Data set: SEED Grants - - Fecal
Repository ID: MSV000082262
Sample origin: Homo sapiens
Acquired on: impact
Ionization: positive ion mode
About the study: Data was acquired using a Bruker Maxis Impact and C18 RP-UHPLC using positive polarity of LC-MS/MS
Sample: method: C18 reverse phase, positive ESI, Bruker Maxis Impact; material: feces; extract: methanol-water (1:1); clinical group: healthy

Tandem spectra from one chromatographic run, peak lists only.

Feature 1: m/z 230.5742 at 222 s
(105.0350) 1000;
(215.0251) 963;
(197.0137) 651;
(149.0614) 469;
(179.0034) 405;
(160.9935) 181;
(95.0504) 145;
(106.0387) 99;
(77.0399) 80;
(150.0650) 68;
(216.0295) 64;
(163.0297) 61;
(198.0186) 49;
(117.0024) 40;
(145.0195) 40;
(100.9918) 39;
(181.0403) 39;
(180.0065) 39

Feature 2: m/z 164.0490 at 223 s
(105.0379) 1000;
(77.0398) 354;
(95.0497) 317;
(100.9918) 238;
(119.0029) 166;
(137.0131) 147;
(145.0187) 126;
(56.9682) 101;
(98.9770) 82;
(106.0420) 42;
(141.0236) 41;
(116.9874) 37;
(161.0132) 31;
(121.0213) 31;
(139.0285) 30

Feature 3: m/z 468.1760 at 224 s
(156.0803) 1000;
(465.2508) 812;
(465.2877) 729;
(371.1188) 699;
(121.0289) 698;
(466.2913) 581;
(466.2418) 577;
(261.1142) 566;
(110.0717) 527;
(233.0810) 462;
(267.0895) 462;
(279.1388) 435;
(465.2127) 427;
(285.0676) 404;
(133.0863) 384;
(363.1321) 382;
(267.1579) 372;
(351.1753) 332

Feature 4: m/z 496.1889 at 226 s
(279.1407) 1000;
(297.1510) 938;
(237.0925) 288;
(223.0774) 265;
(151.0405) 257;
(280.1439) 199;
(298.1556) 181;
(211.0779) 174;
(267.0916) 156;
(261.1301) 142;
(199.0771) 128;
(371.1190) 126;
(251.1091) 116;
(213.0940) 98;
(258.0861) 98;
(496.1885) 97;
(353.1082) 93;
(225.0944) 82

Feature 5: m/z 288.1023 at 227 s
(271.1820) 1000;
(217.0774) 731;
(160.1019) 667;
(235.0883) 573;
(272.1893) 299;
(243.1199) 266;
(84.9616) 253;
(247.0904) 246;
(181.0539) 242;
(199.0677) 222;
(193.0755) 193;
(261.1320) 169;
(243.1881) 152;
(273.1377) 138;
(218.0813) 127;
(259.1131) 122;
(229.0763) 119;
(173.1107) 117

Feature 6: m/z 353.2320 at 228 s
(351.2168) 1000;
(351.1815) 580;
(335.2356) 482;
(333.2065) 139;
(317.2249) 131;
(336.2362) 70;
(237.1124) 46;
(289.2286) 38;
(167.0715) 33;
(334.2113) 33

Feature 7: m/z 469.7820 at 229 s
(467.2656) 1000;
(447.0989) 489;
(133.0873) 444;
(344.1746) 443;
(89.0608) 321;
(468.2587) 321;
(177.1147) 208;
(144.0800) 182;
(180.1039) 146;
(345.1798) 140;
(449.2551) 137;
(351.1845) 131;
(429.0869) 112;
(221.1386) 109;
(451.2677) 103;
(156.0771) 101;
(448.1043) 98;
(267.1614) 91

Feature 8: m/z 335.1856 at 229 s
(335.1861) 1000;
(221.0805) 161;
(130.0659) 160;
(333.0656) 138;
(257.1303) 83;
(176.0722) 72;
(333.1733) 47;
(263.0899) 44;
(150.0648) 42;
(317.1753) 40;
(209.0710) 35;
(149.0616) 35;
(251.1258) 34;
(235.0966) 28;
(133.0653) 25;
(229.0510) 25;
(258.1359) 25;
(107.0504) 25

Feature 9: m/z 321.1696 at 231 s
(321.1695) 1000;
(319.1540) 316;
(148.0774) 206;
(229.0524) 205;
(275.0419) 164;
(258.1118) 153;
(230.0492) 147;
(207.1040) 145;
(194.0847) 126;
(319.2023) 101;
(190.0874) 97;
(185.0611) 96;
(105.0724) 95;
(166.0879) 93;
(305.1768) 91;
(251.0628) 89;
(269.0733) 88;
(145.1015) 82

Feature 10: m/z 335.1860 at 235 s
(335.1859) 1000;
(333.1704) 57;
(130.0662) 39;
(149.0605) 30;
(176.0745) 28;
(315.0500) 27;
(150.0642) 19;
(258.9632) 18;
(207.0334) 16;
(107.0491) 15;
(333.1292) 13;
(225.0466) 13;
(105.0347) 12;
(162.0914) 12;
(269.0735) 12;
(318.2117) 11;
(105.0715) 11;
(259.0882) 11

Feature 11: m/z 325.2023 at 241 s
(307.2410) 1000;
(289.2303) 576;
(177.1410) 286;
(325.2032) 218;
(323.1843) 196;
(308.2435) 146;
(105.0716) 115;
(223.1450) 104;
(251.1646) 86;
(306.2098) 81;
(209.1164) 80;
(261.1022) 72;
(290.2347) 69;
(178.1442) 57;
(205.1356) 54;
(243.0942) 37;
(224.1527) 34;
(288.2033) 33

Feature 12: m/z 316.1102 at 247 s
(149.0614) 1000;
(105.0349) 496;
(211.0770) 225;
(242.0721) 118;
(225.0923) 116;
(224.0607) 97;
(184.1344) 97;
(199.0755) 96;
(314.2108) 88;
(259.0953) 81;
(177.0078) 77;
(219.0201) 77;
(237.0359) 74;
(98.9786) 74;
(254.0743) 72;
(107.0513) 70;
(250.0896) 69;
(85.0306) 66

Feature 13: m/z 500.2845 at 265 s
(500.2854) 1000;
(380.3345) 649;
(261.1121) 329;
(381.3378) 191;
(498.3227) 38;
(262.1174) 30;
(382.3477) 30;
(497.2463) 28;
(272.1300) 27;
(180.1034) 26;
(209.1313) 25;
(497.2803) 21;
(498.2483) 20;
(497.3560) 20

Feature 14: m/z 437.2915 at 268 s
(437.2912) 1000;
(435.2404) 482;
(435.2737) 364;
(419.2819) 60;
(321.1718) 34;
(417.2661) 28;
(420.2816) 25;
(328.0878) 24;
(434.2683) 22;
(434.2202) 22;
(319.1582) 21;
(381.2829) 19;
(434.2991) 19;
(377.1949) 18;
(133.1026) 18;
(272.1298) 17;
(435.3326) 15

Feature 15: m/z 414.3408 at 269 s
(414.3409) 1000;
(244.0371) 400;
(367.1842) 114;
(245.0412) 87;
(287.1229) 83;
(145.1017) 76;
(272.1306) 65;
(385.1916) 61;
(349.1735) 59;
(149.0625) 58;
(412.3187) 56;
(255.0964) 55;
(107.0868) 54;
(109.0657) 54;
(269.1075) 53;
(135.0831) 42;
(133.1014) 40;
(159.1194) 39

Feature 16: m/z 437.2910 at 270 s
(435.2745) 1000;
(435.2415) 687;
(437.2914) 668;
(419.2800) 81;
(381.2797) 48;
(417.2632) 47;
(363.2721) 44;
(319.1561) 41;
(434.2681) 35;
(211.1520) 31

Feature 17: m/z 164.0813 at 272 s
(105.0366) 1000;
(95.0508) 259;
(77.0405) 205;
(106.0382) 94

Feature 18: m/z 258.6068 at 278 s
(105.0349) 1000;
(215.0256) 527;
(163.0782) 405;
(197.0156) 374;
(179.0046) 219;
(160.9935) 104;
(106.0383) 92;
(216.0295) 55;
(233.0354) 33;
(95.0514) 32

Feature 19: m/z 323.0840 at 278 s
(215.0259) 1000;
(197.0150) 674;
(179.0043) 398;
(160.9938) 156;
(216.0283) 74;
(295.0891) 65;
(233.0380) 52;
(313.0982) 49;
(261.1170) 46;
(198.0209) 38;
(323.0884) 31

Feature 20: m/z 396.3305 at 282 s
(396.3304) 1000;
(98.0971) 15;
(109.1027) 8;
(163.0793) 6;
(394.2318) 5;
(330.2474) 5;
(377.2840) 5

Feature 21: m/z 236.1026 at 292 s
(227.0623) 1000;
(189.0467) 644;
(171.0360) 546;
(209.0524) 356;
(153.0244) 264;
(201.0455) 247;
(105.0354) 214;
(207.0561) 213;
(193.0429) 112;
(215.0626) 112;
(175.0323) 108;
(149.0146) 104;
(97.1040) 95;
(183.0366) 93;
(197.0526) 90;
(83.0871) 87;
(217.0779) 81;
(167.0278) 71

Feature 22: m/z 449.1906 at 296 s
(204.0471) 1000;
(449.1906) 895;
(278.1426) 759;
(150.0576) 627;
(124.0890) 564;
(216.1414) 392;
(134.0624) 360;
(218.1558) 304;
(186.0357) 250;
(447.2740) 213;
(225.1165) 210;
(447.2417) 208;
(104.0509) 166;
(217.1494) 158;
(326.1083) 154;
(128.1460) 150;
(279.1468) 131;
(99.0824) 121

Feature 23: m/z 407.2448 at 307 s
(405.2315) 1000;
(407.2450) 970;
(405.2640) 657;
(263.0853) 324;
(333.2077) 226;
(114.0671) 161;
(281.0968) 105;
(387.2169) 98;
(404.2585) 98;
(137.0473) 87;
(125.0973) 85;
(325.2614) 85;
(121.1017) 85;
(391.3376) 83;
(388.2913) 73;
(145.1034) 72;
(264.0883) 72;
(291.1681) 72

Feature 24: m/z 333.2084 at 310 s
(333.2072) 1000;
(149.0627) 968;
(105.0362) 253;
(195.1012) 247;
(331.1903) 161;
(150.0658) 151;
(133.1044) 120;
(93.0720) 105;
(81.0715) 99;
(317.2214) 96;
(250.9437) 91;
(165.0584) 90;
(109.1017) 89;
(121.1036) 84;
(95.0849) 81;
(121.0318) 80;
(105.0726) 75;
(107.0892) 71

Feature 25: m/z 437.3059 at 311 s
(435.2774) 1000;
(437.3042) 135;
(141.0678) 127;
(204.1782) 83;
(267.2102) 81;
(276.2004) 55;
(319.1928) 47;
(339.2337) 43

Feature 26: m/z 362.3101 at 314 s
(362.3113) 1000;
(270.2480) 933;
(91.0560) 646;
(163.0781) 328;
(271.2527) 103;
(135.0827) 89;
(123.0825) 85;
(107.0884) 75;
(133.1026) 74;
(119.0872) 71;
(105.0351) 63;
(263.1113) 60;
(217.0810) 58;
(245.0696) 57;
(131.0911) 56;
(292.2357) 56;
(109.0676) 54;
(247.1334) 54

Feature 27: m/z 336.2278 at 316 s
(336.2262) 1000;
(180.1068) 293;
(317.2170) 273;
(334.2769) 270;
(319.2790) 204;
(245.0750) 181;
(107.0863) 175;
(95.0887) 162;
(318.2212) 160;
(147.1202) 142;
(334.2131) 141;
(199.0677) 137;
(334.1848) 128;
(224.0643) 127;
(135.0845) 117;
(149.0614) 116;
(261.1105) 112;
(109.1045) 109

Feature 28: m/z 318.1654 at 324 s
(180.1055) 1000;
(224.0623) 347;
(137.0614) 307;
(242.0733) 288;
(206.0519) 191;
(149.0637) 97;
(138.0938) 93;
(181.1058) 86;
(150.0664) 76;
(105.0366) 62;
(120.0834) 56;
(258.0691) 52;
(121.0918) 49;
(240.0630) 42;
(243.0777) 41;
(225.0750) 39;
(162.0974) 38;
(105.0723) 35

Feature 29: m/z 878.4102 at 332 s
(308.1313) 1000;
(309.1345) 188;
(326.1418) 123

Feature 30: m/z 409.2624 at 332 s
(409.2601) 1000;
(407.2456) 252;
(385.1980) 142;
(195.1279) 122;
(353.2028) 113;
(89.0619) 109;
(388.1141) 108;
(369.2025) 102;
(147.1185) 88;
(407.2876) 80;
(367.1822) 72;
(407.3321) 70;
(109.1061) 70;
(357.2838) 70;
(133.0886) 68;
(370.1056) 67;
(406.2196) 66;
(355.2679) 57
